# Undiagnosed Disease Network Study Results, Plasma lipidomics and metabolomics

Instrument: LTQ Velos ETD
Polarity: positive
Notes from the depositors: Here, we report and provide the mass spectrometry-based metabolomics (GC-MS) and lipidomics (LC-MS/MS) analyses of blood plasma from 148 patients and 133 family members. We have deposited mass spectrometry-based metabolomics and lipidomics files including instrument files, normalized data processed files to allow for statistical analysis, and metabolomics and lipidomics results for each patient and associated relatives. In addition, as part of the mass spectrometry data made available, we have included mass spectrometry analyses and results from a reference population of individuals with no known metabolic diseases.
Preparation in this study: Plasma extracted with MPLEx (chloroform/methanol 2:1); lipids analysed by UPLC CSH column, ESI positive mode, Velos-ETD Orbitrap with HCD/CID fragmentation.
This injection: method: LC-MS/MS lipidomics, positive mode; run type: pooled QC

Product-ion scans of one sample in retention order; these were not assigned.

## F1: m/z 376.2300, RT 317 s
97.0647 -- 9
99.0439 -- 24
113.0599 -- 4
115.0752 -- 10
123.0805 -- 5
142.0987 -- 6
157.0858 -- 9
263.0469 -- 15
264.0500 -- 19
319.1097 -- 30
320.1133 -- 100

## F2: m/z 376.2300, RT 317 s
99.0542 -- 25
109.0957 -- 4
111.0688 -- 4
113.1326 -- 6
115.0671 -- 6
123.1573 -- 5
141.0304 -- 5
157.0368 -- 43
169.1719 -- 6
171.0948 -- 6
299.1614 -- 5
316.3113 -- 4
319.1371 -- 34
320.1655 -- 100
341.2161 -- 28
358.3556 -- 22
359.1967 -- 74

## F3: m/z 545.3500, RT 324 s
168.8189 -- 9
300.3177 -- 13
413.0956 -- 13
415.2493 -- 14
417.1752 -- 11
444.7603 -- 11
445.4333 -- 11
457.2310 -- 15
472.7653 -- 9
478.4541 -- 42
483.0469 -- 12
485.3207 -- 20
487.4477 -- 15
501.3880 -- 12
510.3281 -- 22
513.3544 -- 9
517.4056 -- 9
526.2917 -- 9
527.3553 -- 65
528.3533 -- 52
536.2834 -- 100
537.0613 -- 27

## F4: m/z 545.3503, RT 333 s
156.8466 -- 5
162.8606 -- 5
188.1537 -- 5
195.1870 -- 5
272.2591 -- 63
273.2621 -- 100
274.2650 -- 48
302.3659 -- 5
339.9654 -- 6
404.7850 -- 6
485.0594 -- 5
497.1954 -- 6
528.3006 -- 5

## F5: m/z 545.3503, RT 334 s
272.2900 -- 89
273.2732 -- 100
274.2744 -- 13
445.0933 -- 6
459.1799 -- 6
487.4302 -- 4
510.2334 -- 6
527.4094 -- 13
528.3318 -- 7

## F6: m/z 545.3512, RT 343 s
233.1657 -- 8
272.2491 -- 89
273.2410 -- 100
274.3066 -- 21
327.3844 -- 9
343.2096 -- 8
355.1598 -- 8
413.2566 -- 9
415.2734 -- 14
427.1421 -- 7
433.2320 -- 16
445.3989 -- 13
457.2597 -- 9
467.2966 -- 8
485.1974 -- 24
487.4277 -- 9
501.2998 -- 8
509.5124 -- 11
510.3857 -- 14
527.3503 -- 71
528.4034 -- 50
536.4333 -- 18

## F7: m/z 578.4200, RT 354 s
121.0649 -- 17
122.0684 -- 7
131.0702 -- 7
133.0861 -- 100
134.0895 -- 28
147.0808 -- 7
165.0913 -- 26
166.0948 -- 17
177.1124 -- 27
178.1159 -- 11
209.1176 -- 11
210.1211 -- 8
233.1905 -- 21
234.1935 -- 20
277.2166 -- 45
278.2198 -- 51
279.2224 -- 14
322.2468 -- 7
448.2625 -- 15
449.2667 -- 8
560.3885 -- 15
561.3910 -- 12

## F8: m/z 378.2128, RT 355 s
95.0278 -- 11
97.1339 -- 21
99.0738 -- 37
113.0798 -- 26
115.1270 -- 34
123.1569 -- 27
141.1311 -- 11
155.1639 -- 8
157.1385 -- 39
171.1553 -- 12
231.1597 -- 14
248.2441 -- 32
311.3837 -- 7
318.2173 -- 19
322.2950 -- 9
332.3719 -- 12
336.2414 -- 9
342.4125 -- 9
343.2380 -- 8
359.3521 -- 17
360.3118 -- 100
361.2188 -- 66

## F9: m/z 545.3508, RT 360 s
97.8930 -- 9
103.1322 -- 11
104.1070 -- 57
105.1097 -- 14
149.0276 -- 11
156.9841 -- 10
180.1092 -- 13
184.0739 -- 100
185.0772 -- 43
186.0777 -- 42
213.2049 -- 10
225.2375 -- 11
416.1751 -- 10
526.3082 -- 16
527.3247 -- 16

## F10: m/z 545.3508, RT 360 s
184.0525 -- 17
185.1646 -- 7
186.1596 -- 6
237.1732 -- 5
245.2253 -- 5
255.1712 -- 6
269.1674 -- 5
355.2340 -- 6
385.2614 -- 5
415.2012 -- 16
428.4098 -- 5
457.1555 -- 13
468.2351 -- 10
483.4053 -- 5
485.2760 -- 16
486.5233 -- 5
487.4353 -- 15
509.4337 -- 7
510.3320 -- 12
526.3704 -- 91
527.3468 -- 100
528.2438 -- 51

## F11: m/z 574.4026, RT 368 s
472.5608 -- 6
481.0722 -- 100
481.8488 -- 17
539.1672 -- 8
556.4425 -- 8
557.3488 -- 17
565.2635 -- 5

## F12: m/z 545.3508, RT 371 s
137.0949 -- 10
165.1290 -- 11
229.2437 -- 10
241.1564 -- 17
251.1915 -- 11
273.2163 -- 13
294.6916 -- 14
297.2637 -- 21
383.2039 -- 13
385.3625 -- 11
387.1216 -- 12
403.3985 -- 9
413.3152 -- 16
416.3673 -- 10
468.4319 -- 9
501.2986 -- 17
509.3541 -- 24
510.3847 -- 14
513.3813 -- 16
527.3341 -- 100
528.4113 -- 28
537.3809 -- 17
